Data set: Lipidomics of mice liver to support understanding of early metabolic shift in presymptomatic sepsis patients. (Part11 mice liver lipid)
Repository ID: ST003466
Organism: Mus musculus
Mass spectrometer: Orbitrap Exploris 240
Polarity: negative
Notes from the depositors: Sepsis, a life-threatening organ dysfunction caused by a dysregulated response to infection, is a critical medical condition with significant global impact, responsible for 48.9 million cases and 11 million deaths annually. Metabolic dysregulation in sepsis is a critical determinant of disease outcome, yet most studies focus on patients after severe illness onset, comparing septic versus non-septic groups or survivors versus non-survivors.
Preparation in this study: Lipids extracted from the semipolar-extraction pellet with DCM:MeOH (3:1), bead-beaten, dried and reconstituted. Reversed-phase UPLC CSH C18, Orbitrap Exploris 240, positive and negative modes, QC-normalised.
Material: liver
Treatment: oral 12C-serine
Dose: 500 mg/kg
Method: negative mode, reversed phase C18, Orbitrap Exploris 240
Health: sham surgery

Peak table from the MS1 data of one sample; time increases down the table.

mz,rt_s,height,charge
815.178,488,3.9e5,1
491.359,488,2.8e5,1
903.153,488,2.3e5,-
865.590,488,1.7e5,1
932.104,488,1.7e5,1
862.597,488,9.6e4,1
819.176,488,9.0e4,-
914.456,488,8.8e4,-
923.079,488,8.3e4,-
861.184,488,8.1e4,-
653.090,488,7.7e4,-
1048.429,488,6.7e4,-
1480.038,488,2.4e5,1
905.152,488,1.3e5,1
982.533,488,7.8e4,-
922.078,488,6.9e4,-
892.173,489,8.0e4,-
291.200,489,7.0e4,-
817.178,490,2.9e5,1
860.438,490,7.7e4,-
904.152,490,1.9e5,-
838.186,490,1.2e5,-
954.522,490,8.8e4,-
876.479,491,2.0e5,1
1430.024,491,1.9e5,1
974.423,491,1.5e5,1
912.536,491,1.5e5,-
1088.492,491,1.4e5,-
799.480,491,1.2e5,-
1042.413,491,1.1e5,1
832.587,491,9.2e4,-
964.486,491,7.2e4,1
593.123,491,6.8e4,-
850.481,492,3.7e5,1
521.083,492,2.6e5,1
886.534,492,2.5e5,-
810.566,492,2.4e5,1
812.475,492,2.2e5,1
772.465,492,2.1e5,1
980.440,492,1.8e5,1
